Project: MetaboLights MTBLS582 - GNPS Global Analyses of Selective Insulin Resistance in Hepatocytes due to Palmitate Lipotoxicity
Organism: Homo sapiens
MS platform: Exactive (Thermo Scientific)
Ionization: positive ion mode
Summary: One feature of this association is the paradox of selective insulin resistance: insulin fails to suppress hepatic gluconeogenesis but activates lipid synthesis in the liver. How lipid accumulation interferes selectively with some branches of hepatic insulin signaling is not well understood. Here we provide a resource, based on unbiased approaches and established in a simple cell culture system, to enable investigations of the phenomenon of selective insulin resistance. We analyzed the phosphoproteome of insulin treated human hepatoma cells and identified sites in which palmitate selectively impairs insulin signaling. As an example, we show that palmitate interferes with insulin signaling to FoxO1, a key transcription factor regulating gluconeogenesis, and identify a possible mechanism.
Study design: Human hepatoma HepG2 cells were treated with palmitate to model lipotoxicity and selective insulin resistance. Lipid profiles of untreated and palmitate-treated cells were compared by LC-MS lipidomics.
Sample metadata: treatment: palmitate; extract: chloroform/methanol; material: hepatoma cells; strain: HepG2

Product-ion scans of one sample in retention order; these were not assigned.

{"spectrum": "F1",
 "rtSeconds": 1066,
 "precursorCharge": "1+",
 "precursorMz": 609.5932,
 "peaks": [[307.3105,28],[308.2946,97],[309.3261,29],[310.3102,100],[325.3211,30],[327.3366,27],[591.5803,10]]}

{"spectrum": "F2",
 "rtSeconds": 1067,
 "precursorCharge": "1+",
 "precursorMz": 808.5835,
 "peaks": [[86.0971,19],[124.9999,5],[146.9817,26],[184.0733,100],[603.5320,6],[625.5145,18],[749.5071,4],[808.5805,2]]}

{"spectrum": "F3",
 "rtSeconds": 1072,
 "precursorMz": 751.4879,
 "peaks": [[83.0997,3],[86.0971,5],[176.9917,29],[184.0728,4],[198.0887,23],[199.0927,5],[200.0943,4],[311.2583,5],[339.2883,7],[413.2066,100],[420.1562,3],[441.2377,91],[568.5046,17]]}

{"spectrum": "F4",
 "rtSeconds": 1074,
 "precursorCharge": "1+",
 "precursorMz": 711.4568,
 "peaks": [[83.0864,2],[95.0862,4],[109.1015,2],[176.9923,100],[535.4731,17],[557.4549,18]]}

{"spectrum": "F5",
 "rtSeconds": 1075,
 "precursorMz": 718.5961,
 "peaks": [[81.0706,4],[83.0863,3],[86.0971,9],[95.0861,5],[97.1018,3],[109.1014,2],[121.1013,2],[125.0001,6],[184.0734,100],[185.0770,12],[577.5159,25]]}

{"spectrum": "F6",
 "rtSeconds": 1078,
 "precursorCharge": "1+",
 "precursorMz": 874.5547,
 "peaks": [[81.0706,2],[83.0862,3],[86.0971,28],[95.0862,4],[97.1014,3],[109.1012,2],[146.9818,94],[601.5190,23],[615.1362,2],[623.5011,100],[747.4914,46],[787.6435,2],[806.5653,33],[833.7441,2]]}

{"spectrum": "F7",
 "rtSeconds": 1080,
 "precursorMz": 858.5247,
 "peaks": [[86.0969,5],[124.0370,5],[134.9818,56],[146.9819,19],[184.0730,4],[195.1422,3],[236.0293,100],[465.2346,3],[487.2165,4],[513.4707,3],[645.4810,14],[675.5256,17],[771.4847,13]]}

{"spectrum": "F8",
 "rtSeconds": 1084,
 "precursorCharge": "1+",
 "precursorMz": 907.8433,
 "peaks": [[146.9820,4],[307.3105,45],[308.2592,3],[308.2947,100],[325.3215,44],[369.9535,2],[589.5638,29],[749.3639,2]]}

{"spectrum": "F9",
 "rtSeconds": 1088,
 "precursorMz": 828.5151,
 "peaks": [[81.0702,2],[86.0972,3],[95.0861,4],[102.0553,3],[109.1014,2],[134.9818,61],[167.9798,7],[184.0740,4],[198.0887,15],[206.0191,100],[598.4857,2],[623.5009,3],[645.4861,19],[760.4830,28]]}

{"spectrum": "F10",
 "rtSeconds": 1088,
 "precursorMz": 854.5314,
 "peaks": [[81.0707,4],[83.0861,2],[91.0548,3],[92.1048,4],[93.0704,2],[95.0860,3],[102.0555,11],[105.0699,3],[131.0860,3],[134.9819,54],[146.9825,4],[206.0190,100],[624.5086,18],[671.5050,16],[786.5014,24]]}

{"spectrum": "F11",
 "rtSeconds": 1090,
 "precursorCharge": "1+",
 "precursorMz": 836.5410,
 "peaks": [[81.0705,3],[86.0971,20],[125.0000,6],[146.9818,36],[184.0734,100],[185.0773,6],[186.0779,3],[236.0290,3],[563.5016,11],[585.4852,26],[709.4778,15],[768.5507,13]]}

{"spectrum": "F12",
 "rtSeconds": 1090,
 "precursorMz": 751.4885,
 "peaks": [[93.0699,2],[95.0861,2],[176.9923,27],[184.0741,2],[198.0889,11],[199.0924,3],[311.2572,10],[339.2882,4],[413.2064,94],[441.2372,100]]}

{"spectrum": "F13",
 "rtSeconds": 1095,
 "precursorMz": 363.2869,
 "peaks": [[89.0602,8],[90.9772,100],[92.1050,2],[158.9639,44],[226.9516,3],[252.7710,2],[321.2401,7],[363.2869,91]]}

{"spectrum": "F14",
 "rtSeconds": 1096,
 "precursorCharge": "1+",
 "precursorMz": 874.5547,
 "peaks": [[81.0704,3],[86.0971,24],[93.0704,2],[95.0864,3],[146.9817,66],[461.3171,2],[571.0963,3],[601.5160,16],[623.5010,100],[747.4930,38],[806.5685,29]]}

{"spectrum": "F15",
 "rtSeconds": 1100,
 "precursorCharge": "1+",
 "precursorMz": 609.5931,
 "peaks": [[307.3106,29],[308.2946,98],[309.3262,30],[310.3102,100],[325.3211,30],[327.3367,30],[591.5814,11]]}

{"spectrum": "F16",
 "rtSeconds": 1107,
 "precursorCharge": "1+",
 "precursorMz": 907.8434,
 "peaks": [[146.9813,2],[307.3105,42],[308.2943,100],[325.3214,39],[341.3040,8],[342.3076,2],[589.5665,30],[630.5491,8]]}

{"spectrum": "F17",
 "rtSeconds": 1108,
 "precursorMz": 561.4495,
 "peaks": [[86.1151,23],[90.9772,25],[125.9558,23],[154.8034,18],[161.0322,19],[217.0193,24],[220.9340,100],[232.0930,21],[245.1997,23],[286.2816,21],[288.9217,85],[357.1474,91]]}

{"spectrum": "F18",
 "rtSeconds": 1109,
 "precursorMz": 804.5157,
 "peaks": [[85.1017,3],[89.0601,2],[93.0702,2],[95.0863,3],[116.9682,14],[134.9818,69],[146.9817,3],[161.1010,2],[176.9921,4],[178.0233,3],[184.0732,12],[195.0354,17],[198.0884,10],[206.0189,100],[313.2747,4],[325.3406,2],[465.2377,3],[574.4858,4],[621.3939,2],[621.4832,25],[649.5146,8]]}

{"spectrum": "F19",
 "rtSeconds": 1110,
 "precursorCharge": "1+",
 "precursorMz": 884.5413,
 "peaks": [[102.0557,2],[124.0366,3],[134.9816,48],[146.9819,4],[224.8024,3],[236.0058,3],[236.0296,100],[671.4982,10],[689.7355,3],[713.0836,3]]}

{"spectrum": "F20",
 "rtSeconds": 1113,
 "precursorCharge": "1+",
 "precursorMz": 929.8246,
 "peaks": [[86.0969,2],[184.0733,13],[461.4492,2],[629.5594,79],[929.8235,100]]}

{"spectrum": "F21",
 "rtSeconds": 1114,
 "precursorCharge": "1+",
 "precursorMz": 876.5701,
 "peaks": [[81.0706,3],[86.0970,29],[92.1106,3],[95.0859,4],[109.1015,3],[121.1011,2],[146.9816,100],[198.0888,3],[431.8217,2],[467.2534,4],[470.8602,2],[504.3461,2],[585.9692,2],[603.5316,24],[625.5160,83],[749.5077,47],[808.5815,34]]}

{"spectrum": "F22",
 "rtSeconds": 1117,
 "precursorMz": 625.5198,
 "peaks": [[307.3106,34],[308.2946,100],[325.3212,36],[589.5664,16]]}

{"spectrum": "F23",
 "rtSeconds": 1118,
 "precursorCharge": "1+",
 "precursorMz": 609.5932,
 "peaks": [[307.3106,29],[308.2946,99],[309.3263,31],[310.3102,100],[325.3210,30],[327.3369,31],[591.5827,10]]}

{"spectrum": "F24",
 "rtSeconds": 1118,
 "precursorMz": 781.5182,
 "peaks": [[79.0550,2],[81.0707,3],[83.0864,3],[86.0971,12],[95.0864,2],[101.0736,2],[109.1016,4],[134.9817,70],[146.9817,34],[184.0734,7],[206.0188,100],[207.0228,12],[444.3922,2],[503.3777,2],[511.1535,2],[576.5063,10],[598.4850,32],[722.4747,4]]}

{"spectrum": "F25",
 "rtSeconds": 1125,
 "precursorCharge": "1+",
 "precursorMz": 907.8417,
 "peaks": [[102.0556,3],[307.3107,40],[308.2945,100],[325.3213,40],[589.5666,31],[649.5143,3]]}

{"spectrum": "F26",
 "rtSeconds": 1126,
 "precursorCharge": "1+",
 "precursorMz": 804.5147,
 "peaks": [[116.9681,2],[134.9818,56],[184.0732,3],[198.0891,2],[206.0189,100],[313.2740,3],[599.5045,2],[621.4849,15]]}

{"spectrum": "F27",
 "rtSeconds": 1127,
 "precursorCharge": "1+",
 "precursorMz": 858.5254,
 "peaks": [[102.0555,2],[124.0371,5],[134.9818,46],[146.9816,2],[236.0294,100],[623.5004,2],[645.4850,14],[675.5338,3]]}

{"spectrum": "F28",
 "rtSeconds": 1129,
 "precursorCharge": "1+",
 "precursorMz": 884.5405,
 "peaks": [[102.0555,3],[124.0369,6],[134.9818,54],[236.0294,100],[649.5157,3],[671.5014,13]]}

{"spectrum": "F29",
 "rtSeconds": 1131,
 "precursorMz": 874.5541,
 "peaks": [[81.0707,2],[86.0970,27],[95.0857,2],[109.1020,2],[109.9358,2],[146.9815,53],[252.0027,9],[313.2733,5],[435.9048,3],[491.2545,4],[601.5161,11],[623.5005,100],[747.4919,35],[806.5648,32]]}

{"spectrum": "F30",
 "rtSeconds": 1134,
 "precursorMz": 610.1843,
 "peaks": [[91.0578,6],[167.0556,3],[239.0945,8],[285.0096,10],[299.0619,9],[307.3106,29],[308.2938,94],[309.2970,22],[309.3269,27],[310.3092,100],[311.3137,25],[325.3211,32],[326.3235,9],[327.3369,32],[328.3397,9],[355.0697,15],[418.9967,3],[591.5822,9],[592.5833,6]]}

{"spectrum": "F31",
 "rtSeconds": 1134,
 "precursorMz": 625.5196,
 "peaks": [[307.3106,34],[308.2946,100],[325.3211,35],[589.5664,15]]}

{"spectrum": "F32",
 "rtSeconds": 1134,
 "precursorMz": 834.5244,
 "peaks": [[86.0971,13],[125.0000,6],[134.9817,14],[146.9818,4],[184.0733,100],[236.0294,30],[621.4845,3],[651.5261,3]]}

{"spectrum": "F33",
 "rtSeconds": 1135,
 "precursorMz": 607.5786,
 "peaks": [[306.2787,4],[307.3108,32],[308.2945,100],[309.3266,5],[310.3105,19],[323.3037,9],[324.2894,17],[325.3210,24],[327.3361,4],[341.3160,4],[589.5664,8]]}

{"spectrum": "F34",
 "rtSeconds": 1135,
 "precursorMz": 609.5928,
 "peaks": [[91.0578,2],[239.0944,3],[285.0094,4],[299.0613,2],[307.3103,28],[308.2944,98],[309.3261,28],[310.3100,100],[325.3210,29],[327.3365,27],[355.0698,6],[591.5809,11]]}

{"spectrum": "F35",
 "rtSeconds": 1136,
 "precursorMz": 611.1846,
 "peaks": [[91.0579,24],[167.0551,12],[168.0562,2],[239.0949,16],[240.0953,8],[285.0092,20],[286.0102,12],[299.0616,15],[300.0626,12],[307.3105,24],[308.2898,61],[309.2966,97],[309.3265,15],[310.3056,77],[311.3127,100],[312.3162,16],[325.3209,24],[326.3244,30],[327.3361,20],[328.3399,27],[329.3445,5],[344.9752,4],[355.0692,22],[356.0700,29],[418.9950,4],[419.9945,5],[592.5854,14],[593.5906,7]]}

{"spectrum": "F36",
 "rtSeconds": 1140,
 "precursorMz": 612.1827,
 "peaks": [[91.0580,91],[167.0557,42],[239.0950,49],[240.0958,17],[241.0925,29],[285.0093,51],[286.0102,24],[287.0078,44],[299.0614,50],[300.0624,14],[301.0587,35],[307.3110,13],[308.2903,40],[309.2953,81],[310.3016,70],[311.3112,82],[312.3170,61],[326.3235,30],[327.3314,21],[328.3398,28],[329.3419,15],[355.0698,52],[356.0684,37],[357.0677,100],[417.0370,13],[418.9943,14],[419.9911,13],[420.9908,29]]}

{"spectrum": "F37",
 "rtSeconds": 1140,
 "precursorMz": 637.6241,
 "peaks": [[100.1126,19],[117.1390,3],[307.3108,21],[308.2946,80],[309.3260,3],[310.3100,27],[325.3206,24],[327.3368,6],[335.3417,6],[336.3256,28],[337.3577,24],[338.3414,100],[353.3519,7],[355.3680,50],[364.3578,7],[381.3828,28],[619.6142,33]]}

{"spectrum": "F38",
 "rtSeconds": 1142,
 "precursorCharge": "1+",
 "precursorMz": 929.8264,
 "peaks": [[86.0969,2],[172.2003,1],[184.0733,37],[185.0766,3],[629.5587,71],[629.6632,2],[886.6769,2],[929.8247,100]]}

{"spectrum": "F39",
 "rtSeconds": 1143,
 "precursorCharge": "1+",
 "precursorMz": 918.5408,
 "peaks": [[81.0706,3],[83.0863,2],[86.0971,28],[92.1109,4],[95.0861,3],[97.1015,3],[109.1013,2],[146.9817,100],[164.9914,2],[577.5195,33],[599.5009,66],[599.5975,3],[723.4937,49],[782.5646,43]]}

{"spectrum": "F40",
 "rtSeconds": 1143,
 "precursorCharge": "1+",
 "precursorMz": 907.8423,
 "peaks": [[116.9683,3],[195.0363,5],[307.3107,43],[308.2947,100],[325.3213,42],[589.5671,27]]}

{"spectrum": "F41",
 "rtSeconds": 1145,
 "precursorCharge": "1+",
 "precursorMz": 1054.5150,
 "peaks": [[85.0330,5],[86.0972,26],[146.9817,100],[577.5206,40],[599.5018,85],[723.4927,65],[782.5665,86],[988.8615,7]]}

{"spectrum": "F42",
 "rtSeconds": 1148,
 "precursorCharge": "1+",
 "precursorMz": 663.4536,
 "peaks": [[327.0777,6],[383.1404,22],[439.2031,51],[495.2657,100],[551.3283,39],[607.3895,10]]}

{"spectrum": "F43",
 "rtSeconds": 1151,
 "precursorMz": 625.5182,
 "peaks": [[307.3107,36],[308.2947,100],[325.3212,40],[589.5667,17]]}

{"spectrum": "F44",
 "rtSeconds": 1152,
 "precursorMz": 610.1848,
 "peaks": [[91.0580,4],[167.0551,3],[239.0944,5],[285.0094,8],[299.0616,5],[307.3107,28],[308.2935,85],[309.2966,24],[309.3264,25],[310.3094,100],[311.3137,26],[325.3212,26],[326.3247,8],[327.3367,26],[328.3410,7],[355.0696,10],[418.9950,3],[591.5822,6],[592.5867,4]]}

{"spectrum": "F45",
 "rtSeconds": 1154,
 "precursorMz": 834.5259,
 "peaks": [[86.0970,12],[124.0369,3],[124.9999,5],[134.9817,19],[146.9816,8],[184.0732,100],[236.0292,44],[621.4863,5],[651.5272,6]]}

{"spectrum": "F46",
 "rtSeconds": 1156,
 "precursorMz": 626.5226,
 "peaks": [[79.0549,2],[81.0706,5],[83.0862,3],[91.0549,4],[95.0861,5],[97.1019,2],[105.0702,2],[107.0859,2],[109.1014,2],[121.1011,3],[135.1172,2],[247.2417,2],[248.2457,2],[265.2519,2],[307.3106,34],[308.2906,87],[309.2980,100],[325.3210,36],[326.3245,38],[339.2891,3],[340.2922,2],[572.5570,2],[590.5696,31]]}

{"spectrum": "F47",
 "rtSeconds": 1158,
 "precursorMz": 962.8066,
 "peaks": [[81.0709,1],[92.1048,1],[95.0860,1],[111.1170,1],[121.1012,1],[265.2527,1],[323.2552,4],[324.2594,2],[339.2890,1],[340.2938,1],[661.5369,13],[661.6489,1],[662.5403,27],[962.8065,100]]}

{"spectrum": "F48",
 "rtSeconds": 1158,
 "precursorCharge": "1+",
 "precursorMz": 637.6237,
 "peaks": [[100.1124,5],[307.3105,28],[308.2946,97],[310.3106,5],[325.3212,31],[336.3262,4],[337.3574,28],[338.3414,100],[355.3679,33],[381.3843,7],[619.6133,17]]}

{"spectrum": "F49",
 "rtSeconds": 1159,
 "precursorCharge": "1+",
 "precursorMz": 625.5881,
 "peaks": [[81.0706,3],[83.0863,3],[93.0704,3],[95.0860,4],[97.1018,2],[121.1015,2],[135.1167,3],[149.1325,2],[247.2412,4],[265.2519,5],[307.3102,34],[308.2944,100],[325.3209,37],[339.2893,3],[589.5659,15]]}

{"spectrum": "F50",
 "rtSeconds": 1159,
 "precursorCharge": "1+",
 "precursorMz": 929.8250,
 "peaks": [[184.0732,12],[629.5583,84],[929.8240,100]]}

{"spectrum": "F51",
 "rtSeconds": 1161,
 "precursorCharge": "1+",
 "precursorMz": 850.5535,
 "peaks": [[81.0705,4],[83.0862,4],[86.0971,26],[95.0860,5],[97.1018,3],[109.1015,3],[135.1169,3],[146.9817,100],[467.2517,3],[577.5187,29],[599.5004,78],[723.4922,50],[760.5870,7],[782.5660,37]]}
